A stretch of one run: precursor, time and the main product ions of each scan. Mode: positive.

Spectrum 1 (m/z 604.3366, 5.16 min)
604.3378; 100 | 602.8345; 1 | 602.3327; 2 | 601.8303; 5 | 601.3301; 3 | 569.3170; 1 | 567.2901; 1 | 523.2683; 1 | 375.1982; 1 | 287.1468; 1 | 243.1233; 1 | 233.0685; 1 | 232.1298; 1 | 221.1385; 2 | 210.1170; 1 | 207.0579; 1 | 188.1028; 2 | 178.1127; 1 | 177.1122; 7 | 175.0961; 1 | 166.0897; 5 | 144.0775; 6 | 133.0868; 9

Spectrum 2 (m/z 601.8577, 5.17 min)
567.3033; 8 | 507.2789; 7 | 481.2626; 7 | 463.2505; 7 | 391.1900; 7 | 375.1962; 10 | 331.1736; 9 | 232.1275; 8 | 221.1367; 22 | 218.0972; 7 | 210.1142; 16 | 188.1021; 17 | 178.1149; 12 | 177.1118; 73 | 175.0987; 7 | 166.0897; 45 | 144.0771; 67 | 134.0927; 10 | 133.0863; 100 | 131.0724; 7 | 102.0681; 16

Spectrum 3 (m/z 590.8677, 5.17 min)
589.3143; 16 | 560.3021; 5 | 435.2263; 4 | 287.1474; 5 | 232.1256; 5 | 221.1375; 27 | 205.0901; 4 | 199.1241; 7 | 188.1041; 9 | 178.1163; 4 | 177.1126; 63 | 175.0948; 15 | 168.1051; 10 | 166.0904; 23 | 155.1000; 15 | 146.0923; 16 | 144.0769; 45 | 134.0887; 7 | 133.0867; 100 | 131.0712; 7 | 124.0807; 14 | 117.0902; 5 | 102.0682; 28

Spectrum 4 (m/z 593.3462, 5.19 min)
507.2850; 5 | 463.2562; 6 | 347.1669; 7 | 331.1715; 8 | 309.1912; 4 | 303.1480; 5 | 261.1247; 4 | 239.1474; 5 | 232.1312; 5 | 221.1380; 24 | 210.1110; 5 | 188.1049; 15 | 179.1196; 4 | 178.1165; 8 | 177.1127; 58 | 175.0947; 7 | 168.1024; 5 | 166.0899; 20 | 159.1052; 4 | 155.0983; 5 | 146.0933; 11 | 144.0771; 37 | 135.0901; 5 | 134.0932; 12 | 133.0863; 100 | 124.0795; 17 | 122.0665; 6 | 113.0586; 5 | 102.0700; 13

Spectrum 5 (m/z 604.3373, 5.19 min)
604.3374; 100 | 602.8333; 1 | 602.3313; 1 | 601.8322; 3 | 601.6971; 1 | 601.3300; 3 | 595.2352; 1 | 427.1051; 1 | 375.1967; 1 | 347.1629; 1 | 287.1460; 1 | 265.1660; 1 | 221.1391; 4 | 210.1149; 2 | 199.1265; 1 | 199.0917; 1 | 196.0929; 1 | 188.1045; 4 | 187.1073; 1 | 177.1116; 8 | 175.1010; 2 | 166.0896; 5 | 146.0946; 1 | 144.0777; 7 | 134.0955; 1 | 133.0858; 10 | 131.0728; 1 | 124.0835; 1 | 102.0676; 2

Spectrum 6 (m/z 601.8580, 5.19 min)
600.2823; 9 | 507.2894; 12 | 478.3538; 10 | 339.2216; 9 | 331.1716; 15 | 287.1453; 13 | 284.1364; 11 | 265.1662; 10 | 251.0815; 10 | 232.1323; 12 | 221.1381; 12 | 210.1149; 23 | 188.1029; 22 | 178.1155; 15 | 177.1123; 82 | 169.0945; 11 | 166.0884; 39 | 155.1001; 17 | 144.0769; 67 | 136.0743; 12 | 134.0899; 35 | 133.0861; 100 | 124.0829; 21 | 102.0699; 18

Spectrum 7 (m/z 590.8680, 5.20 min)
589.3143; 27 | 569.3080; 10 | 507.2749; 7 | 481.2729; 7 | 480.2413; 7 | 437.2283; 11 | 423.2073; 7 | 375.2070; 8 | 331.1788; 7 | 277.1074; 10 | 233.1707; 8 | 229.1515; 10 | 221.1406; 11 | 215.1377; 8 | 210.1169; 8 | 188.1010; 14 | 186.1149; 9 | 178.1142; 8 | 177.1405; 8 | 177.1127; 86 | 175.0980; 10 | 166.0867; 20 | 155.1012; 21 | 144.0760; 62 | 134.0935; 7 | 133.0863; 100 | 131.0712; 9 | 124.0800; 16 | 120.0800; 7 | 117.0911; 11 | 102.0687; 32 | 89.0612; 11

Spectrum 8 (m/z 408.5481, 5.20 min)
393.2124; 21 | 392.1919; 19 | 365.1507; 28 | 352.1736; 36 | 351.1705; 44 | 322.1295; 20 | 321.1252; 19 | 305.1596; 23 | 303.1097; 29 | 278.1073; 20 | 277.0967; 100 | 262.1268; 26 | 251.0801; 64 | 249.1146; 24 | 240.1107; 45 | 234.0790; 20 | 233.0696; 88 | 227.1062; 27 | 221.1378; 22 | 218.0956; 46 | 207.0541; 27 | 205.0833; 27 | 201.0983; 20 | 196.0885; 40 | 190.0899; 29 | 189.0421; 34 | 177.1111; 44 | 174.0727; 26 | 168.1051; 29 | 164.0683; 24 | 146.0953; 57 | 133.0875; 66 | 125.0287; 27 | 124.0805; 23 | 107.0877; 20

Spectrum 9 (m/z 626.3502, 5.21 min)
626.3509; 100 | 624.3478; 2 | 623.8454; 3 | 623.3400; 5 | 623.0272; 2 | 435.2220; 1 | 333.1749; 1 | 287.1454; 1 | 283.1760; 1 | 265.1634; 1 | 254.1381; 1 | 243.1242; 1 | 232.1298; 1 | 222.1452; 1 | 221.1380; 2 | 210.1165; 2 | 188.1022; 3 | 177.1116; 7 | 166.0896; 6 | 144.0779; 8 | 133.0865; 7

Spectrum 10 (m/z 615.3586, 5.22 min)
613.3331; 6 | 612.3356; 5 | 611.3228; 5 | 569.3179; 7 | 567.2838; 5 | 479.2447; 7 | 437.2243; 5 | 435.2201; 7 | 375.2040; 5 | 287.1488; 5 | 283.1785; 7 | 265.1664; 7 | 243.1202; 5 | 222.1415; 6 | 221.1379; 27 | 210.1153; 11 | 199.0934; 5 | 188.1016; 17 | 178.1160; 10 | 177.1121; 93 | 175.0965; 6 | 166.0909; 33 | 155.0995; 9 | 146.0931; 11 | 144.0776; 68 | 134.0881; 5 | 133.0867; 100 | 131.0723; 14 | 124.0817; 9 | 111.0738; 6 | 102.0685; 14

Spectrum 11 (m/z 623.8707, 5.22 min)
622.0312; 100 | 567.2908; 4 | 558.0239; 7 | 540.0074; 9 | 477.9888; 7 | 475.9947; 5 | 391.1895; 6 | 351.9680; 4 | 331.1730; 5 | 265.1646; 5 | 243.1219; 4 | 221.1372; 15 | 210.1166; 10 | 188.1020; 16 | 177.1122; 38 | 166.0906; 27 | 144.0776; 41 | 134.0922; 6 | 133.0866; 71 | 124.0809; 5

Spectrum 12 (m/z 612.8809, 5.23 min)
611.3232; 16 | 593.3366; 10 | 567.2996; 5 | 468.2434; 5 | 435.2225; 6 | 419.2185; 4 | 393.2196; 4 | 391.1958; 5 | 344.1686; 8 | 305.1777; 4 | 265.1640; 6 | 243.1193; 4 | 232.1318; 5 | 221.1389; 10 | 210.1165; 4 | 199.1236; 12 | 199.0972; 6 | 188.1032; 14 | 178.1161; 5 | 177.1119; 96 | 175.0969; 6 | 168.1058; 5 | 166.0913; 18 | 155.0988; 9 | 146.0946; 9 | 144.0765; 34 | 135.0926; 4 | 134.0895; 9 | 133.0864; 100 | 131.0703; 5 | 124.0807; 12 | 117.0922; 5 | 102.0676; 15

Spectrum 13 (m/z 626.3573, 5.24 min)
626.3561; 100 | 624.3452; 3 | 623.8494; 5 | 623.3468; 4 | 623.0441; 2 | 569.3170; 1 | 435.2217; 1 | 331.1687; 1 | 305.1513; 1 | 265.1714; 1 | 240.1151; 2 | 233.0680; 1 | 232.1287; 1 | 221.1404; 3 | 210.1158; 2 | 188.1030; 2 | 178.1183; 1 | 177.1137; 9 | 168.9980; 1 | 166.0926; 5 | 144.0783; 9 | 136.0783; 1 | 134.0911; 2 | 133.0871; 11 | 124.0843; 2 | 117.0948; 1 | 102.0731; 1

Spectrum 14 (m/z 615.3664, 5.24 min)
613.3527; 6 | 612.8348; 8 | 612.3316; 10 | 611.3370; 7 | 569.3129; 6 | 567.3091; 9 | 523.2728; 7 | 507.2838; 6 | 481.2639; 6 | 437.2362; 7 | 419.2431; 8 | 375.2015; 11 | 347.1746; 6 | 336.1750; 6 | 331.1757; 8 | 309.1919; 6 | 283.1753; 6 | 221.1405; 27 | 199.1267; 19 | 199.0943; 7 | 188.1069; 14 | 178.1176; 12 | 177.1138; 73 | 166.0925; 34 | 155.1008; 8 | 146.0967; 8 | 144.0792; 45 | 134.0925; 23 | 133.0887; 100 | 131.0712; 10 | 124.0849; 9 | 120.0861; 6 | 117.0932; 7 | 102.0714; 13

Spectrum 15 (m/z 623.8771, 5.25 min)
622.0377; 100 | 558.0197; 6 | 540.0104; 12 | 477.9984; 6 | 221.1443; 5 | 188.1039; 8 | 177.1150; 16 | 166.0919; 18 | 144.0786; 17 | 133.0880; 31

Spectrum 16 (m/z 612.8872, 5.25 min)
611.3278; 26 | 594.3438; 16 | 593.3335; 19 | 551.3100; 9 | 470.2594; 9 | 469.2636; 10 | 468.2550; 25 | 460.2819; 10 | 435.2249; 13 | 375.2034; 9 | 345.1916; 8 | 344.1753; 12 | 331.1767; 24 | 309.2005; 10 | 287.1443; 12 | 283.1786; 14 | 243.1235; 13 | 222.1436; 8 | 221.1392; 12 | 199.1278; 9 | 199.1060; 12 | 188.1038; 26 | 178.1223; 12 | 177.1134; 85 | 175.0974; 10 | 166.0924; 34 | 155.0997; 23 | 146.0939; 17 | 144.0798; 45 | 134.0887; 16 | 133.0883; 100 | 131.0727; 9 | 124.0874; 21 | 122.0628; 9 | 113.0581; 9 | 102.0705; 15

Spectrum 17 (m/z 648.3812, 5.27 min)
648.3815; 100 | 646.3783; 2 | 645.8749; 3 | 645.3640; 3 | 613.3564; 1 | 595.3466; 1 | 507.2982; 1 | 479.2652; 1 | 463.2659; 1 | 375.2021; 1 | 287.1590; 1 | 232.1394; 2 | 221.1452; 3 | 210.1216; 2 | 188.1062; 2 | 178.1200; 1 | 177.1177; 4 | 175.1033; 1 | 167.1019; 1 | 166.0947; 7 | 144.0818; 7 | 134.0944; 1 | 133.0905; 7

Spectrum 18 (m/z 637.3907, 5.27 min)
613.3532; 8 | 611.3431; 6 | 569.3356; 8 | 481.2729; 5 | 463.2635; 7 | 419.2319; 6 | 393.2181; 6 | 391.2052; 7 | 343.1377; 4 | 331.1788; 8 | 287.1553; 7 | 265.1711; 5 | 222.1453; 5 | 221.1446; 21 | 210.1233; 11 | 199.1316; 8 | 199.0997; 7 | 188.1090; 17 | 179.1351; 5 | 178.1208; 5 | 177.1172; 86 | 175.1028; 9 | 166.0952; 36 | 155.1031; 11 | 146.0977; 7 | 144.0813; 59 | 135.1021; 5 | 134.0921; 11 | 133.0905; 100 | 131.0748; 6 | 124.0842; 6 | 122.0671; 6 | 102.0713; 18

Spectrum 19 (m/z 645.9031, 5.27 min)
551.3146; 11 | 523.2856; 14 | 507.2920; 9 | 375.2115; 10 | 331.1824; 10 | 309.2013; 13 | 277.1015; 9 | 265.1707; 13 | 254.1498; 10 | 243.1267; 13 | 240.1208; 8 | 232.1351; 14 | 222.1474; 12 | 221.1453; 31 | 210.1207; 24 | 188.1083; 43 | 177.1177; 83 | 166.0954; 98 | 146.1007; 14 | 144.0816; 90 | 135.1037; 9 | 134.0945; 10 | 133.0911; 100 | 131.0731; 18 | 102.0728; 12

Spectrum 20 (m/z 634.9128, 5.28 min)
633.3564; 7 | 595.3461; 4 | 567.3169; 4 | 510.2386; 9 | 375.2118; 5 | 309.2032; 5 | 265.1737; 9 | 221.1449; 18 | 210.1243; 6 | 188.1068; 10 | 177.1165; 56 | 175.1001; 4 | 166.0951; 22 | 159.1034; 4 | 155.1044; 18 | 146.1010; 5 | 144.0801; 32 | 134.0948; 5 | 133.0908; 100 | 131.0751; 6 | 124.0853; 10 | 117.0943; 4 | 102.0716; 12

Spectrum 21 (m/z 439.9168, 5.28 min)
439.9179; 62 | 438.2499; 36 | 437.9117; 100 | 437.2486; 15 | 303.1186; 12 | 277.1053; 26 | 251.0840; 24 | 234.0760; 12 | 233.0764; 42 | 218.1068; 25 | 207.0603; 25 | 205.0204; 19 | 196.0932; 21 | 189.0488; 23 | 177.1166; 34 | 174.0750; 26 | 166.0943; 16 | 161.0684; 11 | 160.0503; 15 | 147.0459; 19 | 145.0225; 12 | 144.0814; 28 | 138.0378; 19 | 133.0899; 32 | 122.0723; 15

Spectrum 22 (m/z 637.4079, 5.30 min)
635.3472; 10 | 634.8673; 6 | 613.3790; 7 | 611.3641; 13 | 595.3712; 5 | 567.3315; 6 | 511.2566; 8 | 510.2502; 25 | 419.2390; 6 | 391.2151; 6 | 375.2162; 8 | 344.1873; 6 | 343.1497; 13 | 331.1910; 7 | 309.2103; 8 | 265.1821; 10 | 222.1524; 10 | 221.1501; 41 | 211.1265; 6 | 188.1157; 14 | 178.1246; 15 | 177.1219; 71 | 166.0988; 31 | 155.1066; 20 | 145.0893; 6 | 144.0837; 61 | 134.0975; 16 | 133.0940; 100 | 131.0783; 9 | 124.0872; 12 | 122.0703; 9 | 117.1031; 6 | 102.0739; 11

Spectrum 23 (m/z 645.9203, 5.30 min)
644.0455; 7 | 639.3889; 11 | 613.3760; 7 | 567.3150; 8 | 435.2341; 7 | 309.2091; 10 | 284.1970; 8 | 265.1787; 8 | 243.1398; 8 | 243.1292; 7 | 232.1427; 11 | 221.1498; 23 | 219.1322; 8 | 199.1345; 9 | 188.1141; 22 | 178.1261; 9 | 177.1215; 95 | 175.1065; 7 | 166.0997; 42 | 159.1079; 7 | 155.1086; 14 | 146.1023; 10 | 144.0851; 29 | 134.0977; 13 | 133.0936; 100 | 131.0775; 8 | 124.0881; 18 | 122.0678; 14 | 102.0741; 18

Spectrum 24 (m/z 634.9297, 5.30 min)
633.3770; 30 | 604.3741; 12 | 569.3575; 8 | 511.2498; 13 | 510.2533; 26 | 492.2352; 8 | 479.2607; 10 | 437.2517; 10 | 331.1947; 9 | 309.2048; 11 | 285.1733; 9 | 283.1921; 9 | 270.1960; 11 | 261.1432; 8 | 243.1336; 8 | 232.1370; 12 | 221.1512; 28 | 188.1121; 12 | 185.1762; 8 | 177.1225; 100 | 175.1074; 17 | 171.1183; 14 | 166.0997; 19 | 155.1080; 22 | 146.0996; 16 | 144.0842; 49 | 133.0934; 88 | 131.0805; 9 | 124.0892; 9 | 113.0667; 11 | 102.0749; 15 | 89.0666; 10

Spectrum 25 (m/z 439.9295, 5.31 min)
438.2603; 38 | 437.9221; 30 | 437.2605; 32 | 393.2254; 24 | 349.2040; 17 | 331.1963; 19 | 321.1402; 21 | 305.1702; 22 | 287.1695; 15 | 277.1105; 31 | 251.0982; 19 | 243.1322; 18 | 240.1247; 16 | 233.0802; 59 | 221.1525; 27 | 207.0656; 25 | 199.1074; 17 | 182.0672; 18 | 178.1258; 17 | 177.1216; 100 | 175.1024; 17 | 168.1168; 27 | 166.0947; 29 | 148.0463; 16 | 147.0490; 35 | 146.1034; 35 | 144.0856; 45 | 138.0426; 44 | 134.1029; 19 | 133.0933; 84 | 120.0877; 16 | 102.0737; 45

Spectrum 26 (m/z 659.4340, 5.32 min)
613.3824; 6 | 551.3480; 5 | 523.3105; 5 | 437.2587; 5 | 435.2506; 5 | 419.2515; 5 | 355.2540; 6 | 331.2047; 12 | 300.1877; 5 | 265.1812; 7 | 243.1357; 6 | 232.1444; 6 | 221.1556; 20 | 210.1342; 12 | 199.1408; 5 | 189.1279; 5 | 188.1181; 15 | 178.1297; 5 | 177.1258; 93 | 175.1087; 10 | 166.1025; 48 | 159.1064; 9 | 155.1101; 21 | 153.0950; 6 | 146.1050; 15 | 144.0874; 56 | 134.1015; 11 | 133.0967; 100 | 131.0810; 7 | 124.0901; 16 | 122.0732; 5 | 117.1001; 6 | 111.0837; 7 | 102.0751; 19

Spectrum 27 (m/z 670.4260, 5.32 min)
670.4264; 100 | 668.4193; 2 | 667.9177; 4 | 667.4184; 4 | 391.2200; 1 | 375.2277; 1 | 265.1860; 1 | 232.1483; 1 | 221.1569; 3 | 210.1322; 2 | 188.1174; 4 | 178.1282; 1 | 177.1243; 7 | 175.1082; 1 | 166.1017; 5 | 144.0882; 7 | 134.0995; 1 | 133.0964; 9 | 131.0800; 1

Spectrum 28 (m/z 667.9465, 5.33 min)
567.3436; 6 | 479.2859; 7 | 375.2242; 8 | 265.1833; 9 | 232.1470; 9 | 221.1539; 37 | 210.1310; 15 | 199.1399; 7 | 188.1175; 20 | 179.1425; 8 | 177.1251; 78 | 175.1113; 9 | 166.1022; 45 | 157.0977; 6 | 155.1113; 7 | 146.1051; 8 | 144.0877; 69 | 134.1007; 15 | 133.0959; 100 | 124.0914; 9 | 122.0769; 8

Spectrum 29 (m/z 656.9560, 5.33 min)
655.3979; 18 | 611.3649; 7 | 498.2966; 5 | 480.2880; 5 | 437.2681; 5 | 391.2233; 5 | 375.2352; 14 | 331.2057; 6 | 305.1838; 7 | 266.1933; 5 | 265.1850; 7 | 221.1544; 33 | 214.1715; 6 | 210.1295; 10 | 199.1390; 7 | 199.1092; 6 | 188.1148; 16 | 178.1283; 8 | 177.1257; 70 | 175.1120; 9 | 168.1222; 8 | 166.1027; 32 | 155.1103; 17 | 146.1060; 8 | 144.0875; 36 | 134.0997; 11 | 133.0961; 100 | 131.0814; 5 | 124.0897; 18 | 102.0761; 14 | 89.0672; 6

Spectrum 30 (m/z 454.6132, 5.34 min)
452.9433; 100 | 409.2057; 20 | 331.1970; 27 | 321.1461; 19 | 298.1639; 22 | 277.1157; 60 | 251.0983; 70 | 240.1335; 30 | 233.0854; 86 | 227.1198; 20 | 221.1526; 27 | 207.0689; 31 | 205.0298; 25 | 189.0571; 57 | 177.1265; 70 | 174.0846; 30 | 166.1038; 23 | 163.0420; 30 | 147.0491; 21 | 145.0289; 23 | 144.0881; 65 | 138.0422; 42 | 133.0972; 71 | 124.0950; 20

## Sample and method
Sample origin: Homo sapiens
MS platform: maXis
Study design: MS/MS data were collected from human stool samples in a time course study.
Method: maXis instrument, MS/MS
Material: stool
Project: Human Stool Study from Human Stool
Tags: Human, Time Course, Stool
